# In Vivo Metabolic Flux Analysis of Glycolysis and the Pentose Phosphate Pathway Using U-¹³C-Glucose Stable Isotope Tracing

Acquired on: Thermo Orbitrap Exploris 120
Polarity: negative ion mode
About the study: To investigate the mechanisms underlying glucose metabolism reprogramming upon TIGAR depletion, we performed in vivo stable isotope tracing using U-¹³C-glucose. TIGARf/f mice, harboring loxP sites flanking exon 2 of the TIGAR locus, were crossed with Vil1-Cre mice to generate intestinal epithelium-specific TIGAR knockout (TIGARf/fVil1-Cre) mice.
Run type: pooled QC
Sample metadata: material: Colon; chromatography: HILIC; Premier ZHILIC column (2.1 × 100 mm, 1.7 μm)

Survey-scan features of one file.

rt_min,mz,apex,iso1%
2.46,383.035,3.2e4,-
2.46,356.017,3.1e4,-
2.47,203.087,1.2e5,-
2.47,367.062,4.4e4,-
2.47,180.042,2.8e4,-
2.47,156.067,2.7e4,-
2.47,309.119,2.6e4,-
2.47,202.079,1.7e5,-
2.47,249.970,4.9e4,-
2.48,153.002,2.2e5,-
2.48,233.993,2.0e5,15
2.48,173.984,4.2e4,-
2.48,326.981,3.0e4,-
2.48,315.996,3.0e4,-
2.48,243.976,2.8e4,-
2.48,187.109,2.7e4,-
2.49,326.994,2.2e5,-
2.49,272.125,1.5e5,-
2.49,342.968,9.5e4,-
2.49,160.062,6.6e4,-
2.49,268.941,5.9e4,-
2.49,323.023,5.2e4,-
2.49,384.076,4.1e4,40
2.49,252.954,3.5e4,-
2.49,305.048,3.1e4,-
2.50,302.073,2.5e5,17
2.50,242.065,7.5e4,-
2.50,210.026,6.1e4,18
2.50,323.035,3.1e4,-
2.50,270.047,2.7e4,-
2.51,391.103,9.7e4,32
2.51,296.008,9.2e4,-
2.51,209.949,9.1e4,11
2.51,266.011,8.6e4,-
2.51,293.030,6.4e4,17
2.51,331.094,4.6e4,-
2.51,169.018,4.3e4,-
2.51,347.092,3.9e4,-
2.51,278.029,3.7e4,-
2.51,288.932,3.5e4,-
2.51,335.051,3.0e4,-
2.51,325.003,2.9e4,-
2.51,230.047,1.3e5,7
2.51,379.085,8.5e4,27
2.51,276.915,8.0e4,-
2.51,306.033,7.3e4,-
2.51,233.021,7.1e4,-
2.51,278.912,6.4e4,-
2.51,252.018,5.3e4,-
2.51,319.077,5.0e4,-
2.51,318.051,3.8e4,-
2.51,268.008,3.8e4,-
2.51,236.005,3.3e4,-
2.51,217.119,3.1e4,-
2.51,263.985,3.1e4,-
2.51,388.033,2.8e4,-
2.51,347.068,2.8e4,-
2.52,372.058,7.5e4,-
2.52,206.002,4.1e4,-
2.53,254.015,5.4e4,-
2.53,215.023,4.4e4,-
2.54,160.038,5.6e4,-
2.55,269.067,4.1e4,-
2.55,195.906,5.8e4,-
2.55,161.914,5.3e4,-
2.55,376.987,3.1e4,-
2.56,379.004,2.1e5,39
2.56,283.029,1.5e5,16
2.56,151.061,1.3e5,9
2.56,184.010,1.2e5,-
2.56,336.993,7.9e4,36
2.56,346.012,4.8e4,33
2.56,290.945,3.8e4,-
2.56,360.017,3.6e4,-
2.56,151.040,3.4e4,-
2.56,304.979,3.4e4,-
2.56,318.993,3.1e4,23
2.56,195.855,3.0e4,-
2.56,158.082,2.9e4,-
2.56,377.986,2.8e4,-
2.57,158.939,2.0e5,-
2.57,168.836,1.6e5,-
2.57,177.903,4.5e4,-
2.57,303.022,2.6e4,-
2.58,170.833,2.5e5,7
2.58,300.094,8.0e4,19
2.58,174.829,6.7e4,-
2.58,159.015,6.2e4,-
2.58,190.859,5.8e4,-
2.59,313.027,1.5e5,32
2.59,165.837,1.4e5,-
2.59,163.840,1.3e5,-
2.59,185.031,9.6e4,-
2.59,253.018,5.6e4,-
2.59,192.856,4.1e4,-
2.59,329.004,3.9e4,-
2.59,300.106,3.4e4,-
2.59,197.852,3.2e4,-
2.59,276.062,3.2e4,-
2.59,320.066,3.1e4,-
